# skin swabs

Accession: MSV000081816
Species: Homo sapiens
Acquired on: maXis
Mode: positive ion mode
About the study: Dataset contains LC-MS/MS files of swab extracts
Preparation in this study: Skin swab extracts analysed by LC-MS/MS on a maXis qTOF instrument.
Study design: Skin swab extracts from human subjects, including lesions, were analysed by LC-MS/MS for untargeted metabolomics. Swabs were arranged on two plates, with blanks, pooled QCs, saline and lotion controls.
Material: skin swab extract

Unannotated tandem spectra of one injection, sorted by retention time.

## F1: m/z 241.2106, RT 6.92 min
81.0666:32
95.0849:33
99.0765:29
107.0825:26
109.0934:23
112.1425:33
115.0734:26
116.0788:25
125.1299:16
135.1147:19
143.1190:28
149.1302:54
153.1225:19
157.1114:18
157.9735:15
167.1248:20
168.1432:27
198.1847:16
205.1974:55
205.2464:20
206.1941:34
223.2025:100

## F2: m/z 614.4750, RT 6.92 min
133.0872:52
151.0972:33
205.1340:44
229.2125:37
235.1500:32
252.9837:34
273.2421:35
289.1811:34
311.2057:36
312.3675:33
368.2299:36
378.2288:40
393.2134:41
415.2530:100
485.3326:41
505.2953:39
529.3690:57
552.2970:33
559.0269:36
570.3525:43
597.4633:54
598.4548:37

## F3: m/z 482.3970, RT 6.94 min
89.0564:5
133.0842:16
177.1120:12
283.1731:100
284.1758:18
465.3748:16
466.3796:5
482.4040:49

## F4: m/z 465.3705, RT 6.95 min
89.0596:14
133.0853:19
177.1125:17
195.1207:4
239.1460:7
283.1736:100
283.2303:5
284.1842:9
285.1851:5

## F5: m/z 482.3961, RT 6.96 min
89.0570:16
97.0981:5
133.0847:20
177.0132:4
177.1081:17
195.1192:10
235.1527:5
273.2453:6
275.1563:6
283.1731:100
284.1772:13
284.2523:4
285.2080:5
299.1107:4
343.7617:6
403.2321:5
427.1526:5
461.2191:5
465.3769:21
466.3814:7
480.3999:5
482.4032:56

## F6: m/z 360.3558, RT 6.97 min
91.0506:18
109.0969:13
113.0934:13
135.1150:13
167.0399:9
181.0484:7
191.1835:15
237.8780:5
268.2983:100
269.2970:7
301.2375:18
315.0024:9
316.9698:7
358.2464:13
358.3914:9

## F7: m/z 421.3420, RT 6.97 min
89.0581:21
133.0826:6
169.0937:5
177.1111:7
195.1144:12
198.1853:11
203.1427:7
222.1390:5
225.0499:7
237.1626:7
239.1462:100
239.2054:7
240.1531:19
243.0517:9
265.2037:8
335.1370:7
342.1696:8
359.3310:10
377.3173:6
395.2183:6
403.3126:7

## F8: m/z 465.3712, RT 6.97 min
131.0713:26
133.0844:44
134.0880:24
141.0689:19
170.1146:22
177.1040:38
189.1460:27
194.1212:24
196.1071:20
227.1970:23
239.1257:19
267.1751:27
271.2468:22
283.1732:100
289.1856:20
323.8113:21
348.2857:20
375.2976:20
400.2666:20
410.2075:22
448.3100:18
463.3072:29

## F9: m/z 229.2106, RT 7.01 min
89.0566:100
95.0840:69
99.0794:40
101.0577:23
103.0727:35
117.0883:56
131.1034:28
135.1118:27
150.1333:37
161.0942:27
185.9603:35
187.1015:27
192.1838:25

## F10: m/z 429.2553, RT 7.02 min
81.0661:10
84.9115:7
89.0578:14
133.0828:25
145.0780:10
147.0977:7
159.1343:8
188.1284:23
205.0879:8
205.1482:10
215.1936:8
229.2182:7
240.1192:7
347.2998:7
348.3206:10
356.8402:7
369.2533:7
371.2424:8
409.3410:14
413.2996:14
427.3459:10
429.2592:100

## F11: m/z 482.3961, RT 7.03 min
87.0526:4
89.0587:4
117.0942:4
133.0844:15
155.0916:5
177.1113:13
283.1695:13
315.2901:9
421.3532:9
465.3801:100
466.3799:18
467.3757:5
482.3983:48

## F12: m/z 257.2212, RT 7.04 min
107.0844:82
140.9912:100
147.1018:23
163.1431:85
187.1461:90
199.2212:67

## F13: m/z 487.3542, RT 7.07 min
89.0554:8
116.1157:3
125.0935:4
133.0806:5
134.0859:4
143.1039:6
160.0526:5
177.1111:5
225.0784:4
280.8292:5
282.1680:5
355.2834:5
368.1836:4
413.2713:4
422.1306:6
439.2648:5
445.1909:4
469.3083:5
485.1130:15
485.1488:4
485.3222:9
487.3595:100

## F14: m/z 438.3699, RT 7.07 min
85.0983:40
87.0429:25
89.0560:28
101.1049:26
103.0732:26
127.1458:24
128.1495:25
155.0953:18
161.1214:21
177.1100:22
192.1317:23
201.0858:27
239.1490:66
312.9143:19
340.1860:20
340.7112:19
373.2335:26
377.3200:34
379.1664:24
401.8226:23
421.3484:100
422.3485:41

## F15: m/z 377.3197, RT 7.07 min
113.1353:13
130.0814:12
177.1050:20
195.1222:100
227.2298:18
241.1866:7
271.2611:20
272.2584:9
282.0691:9
333.2388:9
334.3095:16
335.2289:9
337.7517:12
361.1942:6
361.7487:5
363.3112:5
375.2483:10
375.3489:12

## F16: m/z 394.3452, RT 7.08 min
149.0203:7
177.1080:15
191.0797:10
195.1178:26
196.1270:32
329.1734:6
333.3049:15
377.3217:100
378.3286:36

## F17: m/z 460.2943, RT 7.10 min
89.0576:23
109.0988:14
136.0581:14
147.1142:15
175.0817:13
177.1673:13
192.1871:12
199.1259:15
223.0633:22
231.1863:16
254.1421:19
257.1331:13
298.1605:14
339.3364:14
351.1979:54
352.2198:18
377.2183:12
457.3592:14
458.2839:14
458.3447:13
458.3840:13
460.2977:100

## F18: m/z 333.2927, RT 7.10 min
84.0873:64
113.1291:69
272.9302:81
313.2161:100
329.8030:54
331.1573:66
333.2913:54

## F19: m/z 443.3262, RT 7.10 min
112.1161:21
123.1165:39
127.1085:19
136.9593:17
139.0319:36
145.0210:23
160.1173:30
185.1924:35
188.1250:100
189.1319:20
190.1636:23
205.1973:24
213.1025:23
219.1388:18
227.1853:17
286.2608:20
337.1682:23
340.2021:26
347.1511:23
388.2121:17
419.7298:22
441.3461:30

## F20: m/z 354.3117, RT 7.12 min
79.0200:16
85.0462:11
97.0961:19
98.9861:13
99.0624:24
111.0625:18
119.0640:8
125.1288:19
155.1075:26
189.9493:7
190.9856:10
293.2417:11
295.2729:12
313.2926:67
314.3026:11
319.2944:8
321.3072:12
331.2977:85
332.3056:39
334.2307:8
352.3906:13
354.3154:100

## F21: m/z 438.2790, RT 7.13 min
89.0571:39
93.0732:37
127.1455:31
133.0952:31
135.1212:42
179.1145:31
187.1432:36
191.1771:100
203.1735:64
205.2081:41
207.1740:56
232.1414:41
249.1882:41
271.2379:34
287.2034:32
329.1787:43
329.6989:41
387.1625:32
393.3422:42
419.2954:38
421.3508:63
436.4597:36

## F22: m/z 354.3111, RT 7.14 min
90.8992:5
97.0411:4
99.0586:8
101.0441:8
113.0816:6
114.0764:4
121.0670:5
148.0800:4
149.0777:4
228.1273:7
247.2090:10
280.2567:4
295.2862:12
308.1490:5
313.2966:20
331.3006:58
331.3348:4
332.3034:21
334.1569:5
338.2967:4
338.3374:5
354.3156:100

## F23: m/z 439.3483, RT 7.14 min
109.0973:18
116.0751:20
121.0967:21
163.0685:17
163.1486:27
187.1469:20
189.1641:31
190.0203:16
191.1767:70
192.1826:22
203.1778:63
205.1916:77
206.1989:34
261.1768:17
271.2613:17
284.2144:16
330.2039:21
368.8000:16
393.3574:17
395.3102:24
437.2671:18
439.3520:100

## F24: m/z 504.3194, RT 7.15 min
88.0468:44
117.0884:77
133.0815:43
147.0995:47
177.1082:44
185.1909:54
191.1324:100
205.1402:57
215.1968:40
220.1436:54
226.0728:41
229.2127:48
233.1874:57
260.1773:43
286.7448:41
294.2702:58
353.1217:42
493.3308:43
498.3297:41
501.3041:40
501.3351:44
501.4034:40

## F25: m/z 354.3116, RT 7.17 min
82.9426:8
99.0619:15
125.1396:9
127.0897:11
131.0882:11
140.0787:7
145.1005:9
153.1120:8
167.0300:8
189.0163:11
226.1774:7
235.2317:9
267.2519:14
269.0764:8
294.1045:7
311.1556:8
313.2902:19
329.1576:13
331.2990:81
332.3013:44
349.3131:7
354.3149:100

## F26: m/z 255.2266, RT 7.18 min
81.0826:19
85.1058:27
93.0618:25
107.0842:36
115.0713:18
125.0965:29
137.1300:18
139.1137:30
143.1071:36
151.1599:19
153.1247:65
157.1227:20
163.1376:17
167.1452:26
171.1327:28
172.1382:16
185.1531:45
199.1663:40
219.2077:100
237.2168:91
238.2211:67
255.2276:84

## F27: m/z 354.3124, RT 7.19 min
97.0469:11
100.1156:11
115.0546:6
127.0867:7
129.0715:8
145.0829:6
205.1524:7
227.0402:6
228.1191:6
282.2751:6
295.2383:10
295.2790:15
313.2777:11
331.1500:6
331.3029:64
331.8257:9
332.2999:9
332.3321:6
333.2961:8
339.2031:7
352.3693:6
354.3170:100

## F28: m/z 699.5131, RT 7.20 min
87.0756:16
89.0581:16
99.1190:19
101.0572:18
133.0712:15
133.0899:17
177.1131:44
178.1112:15
199.0915:14
233.2188:16
265.1690:21
288.1475:14
315.2565:19
324.6975:19
354.1217:16
495.3241:14
503.3037:100
504.3077:71
566.9818:16
604.5756:14
696.4276:14
697.3674:16

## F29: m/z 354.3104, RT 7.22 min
99.0618:34
113.0730:13
142.9975:13
147.1073:20
165.1605:12
181.1590:12
199.0050:10
217.0384:28
227.0523:14
228.1143:13
228.1525:15
235.0587:11
236.0536:12
269.0856:15
301.2491:13
313.2955:21
314.1440:11
314.2953:15
331.3028:100
332.3069:26
337.3123:11
349.2840:10

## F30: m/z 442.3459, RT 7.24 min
109.1031:14
152.1054:13
165.1629:15
188.1241:100
189.1273:15
189.1626:19
191.1820:12
197.0232:16
203.1370:19
206.1358:58
229.1196:11
243.0637:13
277.1081:13
311.3166:27
315.2023:12
333.2630:15
362.3280:16
394.2534:15
400.1872:17
418.1881:15
420.1940:13
440.3131:22

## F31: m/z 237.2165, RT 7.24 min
93.0652:18
96.0862:7
97.0624:14
109.1030:31
115.1060:14
123.1189:25
127.1059:15
163.1573:6
194.9610:12
199.0285:10
208.1424:10
210.1405:12
219.2151:30
220.2121:13
231.9537:13
237.2191:100

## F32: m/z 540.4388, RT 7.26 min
89.0584:6
133.0853:17
147.0993:6
177.1082:12
221.1391:4
239.1429:4
327.1998:91
328.2027:17
329.2060:5
497.3550:12
498.3625:7
499.3618:4
523.4238:11
525.4252:4
540.4459:100

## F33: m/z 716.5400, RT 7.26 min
89.0551:33
117.0869:23
133.0830:100
144.0737:21
159.1372:22
161.1151:12
173.1479:17
177.1114:33
201.1112:16
210.1167:17
229.2113:13
265.1644:20
279.8442:14
329.2916:15
450.3240:18
589.4298:16
590.4326:26
633.4532:16
634.4617:13
650.2469:12
699.5352:29
713.9184:17

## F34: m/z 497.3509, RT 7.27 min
89.0599:4
133.0845:8
177.1146:8
283.1720:100
284.1820:11
285.1753:4
387.2689:4
479.3914:13
480.3932:7
494.5687:29
495.5679:24
497.3566:79

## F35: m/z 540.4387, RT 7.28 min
89.0567:21
89.0773:8
117.0898:9
133.0854:34
147.0957:11
165.1617:8
175.1287:7
177.1081:23
195.1204:8
221.1376:18
243.2269:8
265.1527:10
283.1741:8
321.2270:8
327.2000:79
328.2077:20
338.2245:8
479.3886:10
523.4249:28
524.4320:12
538.4935:7
540.4415:100

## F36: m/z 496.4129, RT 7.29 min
133.0853:18
177.1109:15
239.0871:4
239.1416:8
283.1729:100
283.2250:5
284.1718:12
479.3917:16
480.3954:10
494.5645:35
496.4165:66

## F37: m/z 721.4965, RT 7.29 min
99.0788:3
161.1136:5
173.1290:5
177.1109:8
265.1712:3
281.0876:3
296.1776:4
327.2471:3
338.2330:3
342.3038:3
352.2467:3
419.1742:5
478.3125:4
594.3457:4
628.2765:3
664.4100:4
706.7571:5
718.5258:4
719.4133:3
719.4892:16
719.6431:3
721.5052:100

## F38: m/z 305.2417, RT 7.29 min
95.0821:6
125.0966:5
133.0939:4
135.1149:16
149.1258:13
150.0974:5
164.1517:4
177.1579:6
179.1648:5
181.1223:9
189.1622:5
193.8927:5
195.1416:4
203.1711:7
233.1504:4
235.1649:4
259.2407:88
260.2455:21
269.2281:5
287.2376:17
288.2392:5
305.2433:100

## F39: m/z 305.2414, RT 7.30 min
93.0676:5
95.0817:5
107.0844:4
109.0979:9
121.0984:6
125.1298:5
135.1162:11
149.1310:15
161.1300:6
163.1477:3
165.1670:6
175.1457:4
177.1624:6
181.1216:9
203.1784:8
259.2410:85
259.3119:4
260.2420:24
261.2468:4
287.2365:21
305.2458:100

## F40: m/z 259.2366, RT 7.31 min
93.0673:16
96.0850:10
97.1005:33
107.0840:7
107.1147:8
109.0976:17
121.0995:23
124.1162:9
133.0986:13
135.1159:34
147.1157:22
149.1285:16
161.1583:9
163.1459:88
164.1581:9
175.1427:8
177.1613:100
178.1640:23
179.1634:13
189.1597:76
190.1680:10
203.1768:18

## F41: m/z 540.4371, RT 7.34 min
89.0587:10
133.0847:23
177.1101:19
197.2210:5
283.1768:7
327.1956:16
523.4183:100
524.4244:34
525.4312:6

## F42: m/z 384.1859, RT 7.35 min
80.9464:3
176.0775:1
237.2141:2
272.0681:11
273.0764:1
306.1419:2
311.2890:2
313.0909:2
320.1979:2
337.2089:1
342.3336:3
343.1892:3
345.2249:3
360.7488:3
365.3236:3
368.3324:1
369.2979:2
379.2122:2
382.2118:2
384.1894:100

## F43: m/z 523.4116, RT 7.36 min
89.0604:46
117.0861:9
131.1062:9
133.0847:37
171.1709:10
177.1100:39
177.1829:9
185.8875:9
191.1486:10
197.2224:12
221.1328:13
241.2472:14
257.1957:11
285.2846:27
327.2029:70
330.3046:15
391.2553:9
479.3923:14
481.3566:41
482.3625:22
520.5762:24
523.4126:100

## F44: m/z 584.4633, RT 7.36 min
97.0972:28
125.1322:29
133.0851:33
135.1145:16
137.1310:17
147.1031:15
221.2203:14
228.1181:32
243.2317:15
251.1986:21
257.2492:14
259.2408:100
260.2419:42
263.2315:17
268.1528:25
281.2461:27
305.2458:63
371.2217:13
567.4476:18
568.4460:17
581.3719:20
582.3303:16

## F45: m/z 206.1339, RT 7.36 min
76.0727:7
102.0518:7
161.1283:5
170.1103:12
188.1251:12
189.1292:5
206.1374:100

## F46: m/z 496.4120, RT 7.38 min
89.0571:6
133.0838:10
177.1109:14
283.1723:17
285.2775:7
479.3930:100
480.3954:27
481.3998:5
494.5647:35
496.4185:61

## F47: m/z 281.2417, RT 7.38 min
95.0833:89
109.1008:66
125.1306:50
143.1060:11
149.1305:53
153.1204:58
157.1180:59
164.1511:100
168.1800:73
181.1624:62
189.1649:88
193.1531:51
207.1022:60
238.1848:82
245.2240:73
263.2356:80
264.2394:69

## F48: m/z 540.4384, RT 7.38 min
82.9439:12
103.0702:11
127.1679:13
146.0926:14
177.1125:23
193.0141:14
237.1065:13
243.2353:15
273.2373:10
283.2615:12
300.3033:14
438.1380:11
457.3724:10
477.3541:12
479.3916:12
481.3572:10
497.3601:47
498.3566:21
523.4252:42
537.3176:13
538.5294:12
540.4409:100

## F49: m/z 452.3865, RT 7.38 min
89.0583:5
133.0846:12
177.1119:5
239.1464:15
435.3653:100
436.3700:27
437.3723:5
452.3931:13

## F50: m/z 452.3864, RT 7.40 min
133.0850:10
177.1112:12
177.1528:5
239.1497:24
240.1456:10
435.3214:4
435.3671:100
436.3734:14
452.3921:27

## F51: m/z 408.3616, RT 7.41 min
133.0836:13
177.1141:5
195.1206:14
347.3123:7
391.3402:100
392.3461:29

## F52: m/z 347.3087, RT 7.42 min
89.0555:5
95.0877:5
122.1009:5
133.0856:8
151.0964:15
177.1622:15
189.1619:5
259.2409:40
260.2445:12
287.2309:6
305.2459:100
306.2481:12

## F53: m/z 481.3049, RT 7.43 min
99.1135:17
161.1310:19
163.0912:14
176.9492:18
179.0950:20
215.1996:16
254.9370:20
259.2010:15
259.2406:14
291.1561:17
300.1330:14
313.2733:15
324.1505:14
361.1625:16
418.2215:15
435.2423:17
444.3407:23
459.2017:31
462.3655:15
463.3683:14
478.2856:15
479.3449:100

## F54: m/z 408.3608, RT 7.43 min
89.0548:17
133.0832:11
147.1006:7
151.0767:6
152.0963:7
175.0927:6
177.1101:5
191.1794:5
195.1224:27
229.0821:4
381.1618:5
391.3370:100
391.3978:6
392.3387:31
406.3060:7

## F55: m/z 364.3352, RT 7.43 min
89.0613:10
90.0626:20
133.0812:8
151.0933:31
151.1161:6
152.0999:14
164.9169:8
189.1631:15
242.0726:5
259.2397:16
285.2687:7
287.2459:7
303.2741:10
327.2867:7
347.3157:100
348.3132:19
349.2701:6
349.3122:4

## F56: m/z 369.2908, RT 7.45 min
256.1033:6
299.2386:3
326.1477:2
327.2249:24
333.2546:3
345.2358:11
346.2345:6
365.9554:3
366.2848:1
367.2808:11
367.4113:3
369.2943:100

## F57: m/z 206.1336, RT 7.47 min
102.0499:11
163.1610:7
170.1153:22
206.1370:100

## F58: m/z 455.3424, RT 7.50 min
89.0496:92
126.0725:72
127.1134:62
145.1015:81
149.0207:60
163.1149:53
171.1146:52
188.1270:100
189.1345:58
190.1533:47
203.1831:48
208.0926:53
219.1481:62
236.1693:52
254.0846:58
255.1320:47
309.1985:48
337.1922:51
374.9566:49
421.2869:68
453.3505:53
453.4898:50

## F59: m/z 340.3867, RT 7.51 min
80.9453:3
153.0638:3
242.8931:2
243.0267:2
257.9055:4
298.3410:3
338.3783:4
340.3909:100

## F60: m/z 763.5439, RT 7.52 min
131.1066:3
147.1014:1
177.1089:1
179.1169:2
217.1781:2
219.1588:1
228.1246:1
231.1499:1
287.2616:2
325.2769:2
407.0179:1
488.5238:2
495.8196:1
503.3491:1
561.3829:2
591.2496:1
731.3896:2
760.4824:3
760.9818:2
761.4796:3
762.0059:3
763.5516:100

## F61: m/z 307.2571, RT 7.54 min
80.9504:3
95.0829:10
97.1070:2
109.0989:2
111.1196:3
123.1109:3
137.1304:4
139.1079:3
174.1293:2
187.1505:3
191.1768:2
207.1670:2
238.1897:3
254.8701:3
259.2509:2
262.2563:6
271.2185:2
287.1179:3
289.2498:4
290.8808:3
305.2543:3
307.2596:100

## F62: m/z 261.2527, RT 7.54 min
81.0670:28
95.0801:26
97.0958:20
107.0842:9
109.0979:51
110.1034:9
111.1147:26
121.0969:14
123.1136:33
135.1143:9
137.1299:30
149.1287:40
159.0902:8
163.1453:12
164.9648:9
165.1635:14
177.1618:12
184.1263:8
191.1768:22
205.1950:33
207.2075:7
261.2518:100

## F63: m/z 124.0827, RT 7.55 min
81.0659:6
97.0715:6
98.9631:5
107.0611:9
108.0589:11
124.0855:100
